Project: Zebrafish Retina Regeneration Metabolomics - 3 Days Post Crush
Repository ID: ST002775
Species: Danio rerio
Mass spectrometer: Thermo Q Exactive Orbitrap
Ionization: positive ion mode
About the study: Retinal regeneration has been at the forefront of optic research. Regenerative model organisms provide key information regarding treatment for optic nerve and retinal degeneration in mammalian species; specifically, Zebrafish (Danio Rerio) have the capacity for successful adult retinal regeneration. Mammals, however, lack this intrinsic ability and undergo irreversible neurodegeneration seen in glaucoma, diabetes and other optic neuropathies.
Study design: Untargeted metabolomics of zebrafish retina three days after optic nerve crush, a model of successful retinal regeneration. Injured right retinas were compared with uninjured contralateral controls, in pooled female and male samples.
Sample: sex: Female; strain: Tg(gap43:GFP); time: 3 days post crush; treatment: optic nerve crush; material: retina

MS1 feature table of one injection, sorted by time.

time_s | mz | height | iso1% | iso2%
280 | 172.130 | 5.9e5 | - | -
280 | 210.050 | 5.2e5 | - | -
280 | 334.729 | 3.8e5 | - | -
280 | 126.105 | 3.8e5 | - | -
280 | 150.077 | 3.7e5 | - | -
280 | 127.119 | 3.2e5 | - | -
280 | 126.115 | 2.9e5 | - | -
280 | 146.165 | 2.7e5 | - | -
280 | 111.056 | 2.6e5 | - | -
280 | 209.103 | 2.5e5 | - | -
280 | 160.004 | 2.3e5 | - | -
280 | 196.108 | 2.3e5 | - | -
280 | 234.019 | 1.8e5 | - | -
280 | 142.948 | 1.6e5 | - | -
281 | 149.060 | 2.2e6 | 13 | -
281 | 113.070 | 2.1e6 | - | -
281 | 367.163 | 1.4e6 | - | -
281 | 173.113 | 1.1e6 | 15 | -
281 | 445.636 | 1.1e6 | 94 | -
281 | 334.478 | 4.6e5 | - | -
281 | 151.098 | 4.0e5 | - | -
281 | 163.133 | 3.8e5 | - | -
281 | 264.170 | 3.7e5 | - | -
281 | 332.110 | 3.5e5 | - | -
281 | 136.066 | 3.4e5 | - | -
281 | 107.049 | 3.3e5 | - | -
281 | 110.082 | 3.0e5 | - | -
281 | 239.128 | 2.4e5 | - | -
281 | 77.039 | 2.4e5 | - | -
281 | 81.052 | 2.2e5 | - | -
281 | 361.142 | 2.1e5 | - | -
281 | 319.284 | 2.1e5 | - | -
281 | 91.055 | 2.0e5 | - | -
281 | 136.062 | 1.8e5 | - | -
281 | 360.171 | 1.7e5 | - | -
281 | 135.080 | 1.5e5 | - | -
282 | 173.103 | 2.5e6 | - | -
282 | 131.049 | 1.0e6 | 12 | -
282 | 170.099 | 1.0e6 | - | -
282 | 250.084 | 9.3e5 | - | -
282 | 154.076 | 7.7e5 | - | -
282 | 83.059 | 7.3e5 | - | -
282 | 196.106 | 6.5e5 | - | -
282 | 124.094 | 5.1e5 | - | -
282 | 108.071 | 4.9e5 | - | -
282 | 154.096 | 4.5e5 | - | -
282 | 291.070 | 4.0e5 | - | -
282 | 85.075 | 3.5e5 | - | -
282 | 220.044 | 2.7e5 | - | -
282 | 233.175 | 2.4e5 | - | -
282 | 213.133 | 1.9e5 | - | -
282 | 262.050 | 1.6e5 | - | -
282 | 308.144 | 1.6e5 | - | -
282 | 277.201 | 1.5e5 | - | -
283 | 121.084 | 3.2e6 | 5 | -
283 | 552.251 | 3.9e5 | - | -
283 | 136.087 | 3.6e5 | - | -
283 | 145.133 | 3.4e5 | - | -
283 | 178.097 | 2.7e5 | - | -
283 | 307.044 | 2.6e5 | - | -
283 | 82.056 | 2.1e5 | - | -
283 | 110.072 | 2.0e5 | - | -
283 | 177.055 | 2.0e5 | - | -
283 | 163.039 | 1.9e5 | - | -
283 | 108.067 | 1.8e5 | - | -
283 | 314.146 | 1.8e5 | - | -
283 | 413.124 | 1.7e5 | - | -
283 | 233.151 | 1.6e5 | - | -
284 | 174.039 | 1.3e6 | - | -
284 | 409.151 | 5.8e5 | - | -
284 | 172.097 | 5.0e5 | - | -
284 | 190.013 | 4.3e5 | - | -
284 | 381.152 | 2.0e5 | - | -
284 | 85.029 | 1.9e5 | - | -
284 | 574.233 | 1.6e5 | - | -
284 | 143.154 | 1.5e5 | - | -
284 | 223.173 | 1.5e5 | - | -
285 | 145.108 | 2.3e6 | 5 | -
285 | 170.092 | 9.3e5 | - | -
285 | 113.048 | 7.4e5 | - | -
285 | 263.142 | 5.8e5 | - | -
285 | 173.081 | 5.2e5 | - | -
285 | 216.098 | 4.9e5 | - | -
285 | 279.137 | 4.6e5 | - | -
285 | 162.076 | 4.4e5 | - | -
285 | 245.090 | 4.1e5 | - | -
285 | 302.146 | 3.5e5 | - | -
285 | 220.178 | 1.7e5 | - | -
286 | 250.093 | 3.4e6 | 12 | -
286 | 231.170 | 2.6e6 | 11 | -
286 | 122.071 | 1.5e6 | - | -
286 | 130.159 | 9.1e5 | - | -
286 | 170.063 | 5.7e5 | - | -
286 | 395.142 | 3.2e5 | - | -
286 | 358.207 | 2.5e5 | - | -
286 | 304.212 | 2.2e5 | - | -
286 | 176.128 | 2.2e5 | - | -
286 | 115.087 | 2.1e5 | - | -
286 | 310.133 | 1.9e5 | - | -
286 | 402.233 | 1.9e5 | - | -
